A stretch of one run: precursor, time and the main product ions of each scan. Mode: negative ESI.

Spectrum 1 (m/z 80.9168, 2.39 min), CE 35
55.2448|11  56.3654|11  80.9165|999

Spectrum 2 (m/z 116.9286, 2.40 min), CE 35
100.9256|999

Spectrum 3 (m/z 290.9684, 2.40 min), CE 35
59.0136|128  61.9881|999  79.9571|39  142.9438|63

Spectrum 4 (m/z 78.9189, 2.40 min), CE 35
50.7146|20  78.9185|999

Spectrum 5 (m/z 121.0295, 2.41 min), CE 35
59.0135|999  60.0168|46  61.0177|393  77.0543|107  92.0264|112  121.0291|362

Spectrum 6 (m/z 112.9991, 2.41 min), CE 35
68.9955|999

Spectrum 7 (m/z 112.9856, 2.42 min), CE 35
68.9954|999  112.9852|33

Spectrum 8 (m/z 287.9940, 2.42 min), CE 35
59.0136|999  60.0169|123  144.9520|36  203.9728|34  204.9737|80  228.9742|75

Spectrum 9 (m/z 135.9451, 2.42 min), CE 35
109.9417|999  135.9447|284

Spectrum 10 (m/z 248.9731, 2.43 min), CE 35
61.9881|9  79.9571|10  248.9727|999

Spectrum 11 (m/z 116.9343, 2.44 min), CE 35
99.9256|999

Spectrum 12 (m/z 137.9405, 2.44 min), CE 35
111.9371|999  137.9401|264

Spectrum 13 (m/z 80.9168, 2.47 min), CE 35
50.0580|5  51.8939|5  59.9124|6  60.0216|5  80.9164|999

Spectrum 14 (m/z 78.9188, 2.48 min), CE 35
50.7142|17  78.9186|999

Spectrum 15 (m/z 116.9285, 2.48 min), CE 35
100.9256|999

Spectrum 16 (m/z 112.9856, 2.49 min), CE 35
68.9954|999  112.9852|34

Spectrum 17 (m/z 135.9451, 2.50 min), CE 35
109.9416|999  135.9445|292

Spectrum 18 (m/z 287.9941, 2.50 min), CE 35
59.0134|999  60.0168|131  144.9517|41  204.9731|103  228.9737|84

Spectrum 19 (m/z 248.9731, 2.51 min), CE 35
61.9881|10  79.9572|8  248.9727|999

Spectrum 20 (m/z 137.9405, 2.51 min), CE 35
111.9372|999  137.9402|285

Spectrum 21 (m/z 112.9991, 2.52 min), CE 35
68.9954|999

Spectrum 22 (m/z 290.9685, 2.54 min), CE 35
59.0135|138  61.9881|999  79.9571|33  142.9438|69

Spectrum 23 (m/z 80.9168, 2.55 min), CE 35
80.9165|999

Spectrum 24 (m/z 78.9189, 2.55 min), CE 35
78.9186|999  78.9587|12

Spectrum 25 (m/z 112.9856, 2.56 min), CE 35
68.9954|999  112.9853|34

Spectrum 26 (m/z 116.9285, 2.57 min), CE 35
100.9256|999

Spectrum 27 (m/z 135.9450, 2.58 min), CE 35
109.9417|999  135.9447|267

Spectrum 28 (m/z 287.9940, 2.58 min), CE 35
59.0135|999  60.0168|131  143.9515|30  144.9517|45  203.9724|35  204.9731|98  228.9737|88

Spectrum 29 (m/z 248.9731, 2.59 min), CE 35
61.9880|14  74.0855|5  79.9572|8  112.9850|5  178.9833|8  184.1128|5  248.9727|999

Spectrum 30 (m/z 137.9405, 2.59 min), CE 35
108.0214|30  111.9371|999  137.9401|333

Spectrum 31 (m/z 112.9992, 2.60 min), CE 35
68.9955|999

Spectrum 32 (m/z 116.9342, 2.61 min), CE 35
99.9254|999

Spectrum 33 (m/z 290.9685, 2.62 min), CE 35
59.0136|141  61.9881|999  79.9571|36  142.9438|72

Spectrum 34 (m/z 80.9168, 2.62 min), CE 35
80.9165|999

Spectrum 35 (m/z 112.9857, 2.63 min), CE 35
68.9954|999  112.9853|35

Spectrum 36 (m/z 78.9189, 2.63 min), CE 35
78.9186|999  78.9589|7

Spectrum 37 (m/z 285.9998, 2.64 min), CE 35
59.0135|999  141.9570|59  201.9780|111  225.9779|86

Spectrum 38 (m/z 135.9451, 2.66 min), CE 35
109.9417|999  135.9447|268

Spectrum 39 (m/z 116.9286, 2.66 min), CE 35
100.9257|999

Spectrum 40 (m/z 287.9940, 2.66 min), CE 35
59.0135|999  60.0168|124  144.9518|47  203.9724|37  204.9731|99  228.9736|83

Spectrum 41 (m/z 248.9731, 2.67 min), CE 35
61.9881|10  79.9570|6  178.9836|6  248.9727|999

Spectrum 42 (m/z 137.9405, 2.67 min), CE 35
108.0213|31  111.9370|999  137.9400|284

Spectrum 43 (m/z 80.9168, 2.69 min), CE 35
80.9165|999

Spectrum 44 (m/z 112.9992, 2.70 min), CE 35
68.9955|999

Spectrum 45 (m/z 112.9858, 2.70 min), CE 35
68.9954|999  112.9851|31

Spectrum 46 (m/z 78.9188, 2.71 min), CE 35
78.9185|999

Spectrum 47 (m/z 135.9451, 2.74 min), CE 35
109.9416|999  135.9446|272

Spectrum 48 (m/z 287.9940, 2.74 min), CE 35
59.0134|999  60.0168|129  144.9518|40  203.9725|35  204.9731|102  228.9736|81

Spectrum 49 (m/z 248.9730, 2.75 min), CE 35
59.0136|8  61.9881|15  79.9572|9  92.0583|6  149.0509|5  178.9834|6  226.1944|5  248.9727|999

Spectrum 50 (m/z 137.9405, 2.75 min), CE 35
108.0212|31  111.9370|999  137.9399|305

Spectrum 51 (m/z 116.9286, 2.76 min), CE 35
100.9256|999

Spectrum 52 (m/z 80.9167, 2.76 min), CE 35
80.9164|999

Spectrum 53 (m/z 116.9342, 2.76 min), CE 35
99.9255|999

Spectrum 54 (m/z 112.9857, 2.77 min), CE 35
68.9954|999  112.9852|32

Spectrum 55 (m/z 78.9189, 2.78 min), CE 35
78.9186|999  78.9589|8

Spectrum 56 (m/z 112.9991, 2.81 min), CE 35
68.9954|999

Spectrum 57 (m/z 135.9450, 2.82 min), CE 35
109.9416|999  135.9445|284

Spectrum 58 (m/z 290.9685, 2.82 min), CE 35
59.0135|152  61.9880|999  79.9571|55  142.9437|57

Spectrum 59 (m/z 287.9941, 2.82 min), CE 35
59.0135|999  60.0168|134  144.9517|46  203.9725|33  204.9734|100  228.9736|77

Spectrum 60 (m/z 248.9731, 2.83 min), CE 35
61.9880|12  92.0584|7  167.8512|5  178.9837|6  205.1597|5  248.9727|999

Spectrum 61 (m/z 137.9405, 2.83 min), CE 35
108.0215|37  111.9372|999  137.9402|284

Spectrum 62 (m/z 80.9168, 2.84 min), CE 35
80.9166|999

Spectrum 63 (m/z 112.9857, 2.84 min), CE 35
68.9955|999  112.9854|32

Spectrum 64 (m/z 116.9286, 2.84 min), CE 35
100.9255|999

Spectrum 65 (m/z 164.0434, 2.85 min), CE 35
61.9881|54  78.9186|85  80.9650|33  92.0584|999  109.9418|45  117.0204|67  134.0231|88  135.9448|33  136.9482|32

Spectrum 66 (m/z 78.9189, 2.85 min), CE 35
78.9185|999  78.9589|6

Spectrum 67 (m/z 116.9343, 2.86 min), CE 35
99.9254|999

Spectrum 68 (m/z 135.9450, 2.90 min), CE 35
109.9417|999  135.9447|283

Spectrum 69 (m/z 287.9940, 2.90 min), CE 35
59.0135|999  60.0169|134  144.9519|42  203.9725|37  204.9736|100  228.9739|90

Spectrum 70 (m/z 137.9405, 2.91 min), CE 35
108.0213|38  111.9370|999  137.9400|260

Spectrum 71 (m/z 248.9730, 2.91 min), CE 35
59.0135|10  61.9880|16  79.9570|7  125.1577|6  205.1595|6  248.9727|999

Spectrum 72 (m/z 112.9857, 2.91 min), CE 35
68.9955|999  112.9853|33

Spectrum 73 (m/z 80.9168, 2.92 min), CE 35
80.9164|999

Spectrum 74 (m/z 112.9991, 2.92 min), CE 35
68.9955|999

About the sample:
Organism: Homo sapiens
Instrument: Thermo Orbitrap Fusion Lumos Tribrid
Method: HILIC negative mode
Material: pre-infusion CD19 CAR-T cells
Clinical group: leukemia
Run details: outcome: Short term responders; sample source: CAR-T cells
Dataset: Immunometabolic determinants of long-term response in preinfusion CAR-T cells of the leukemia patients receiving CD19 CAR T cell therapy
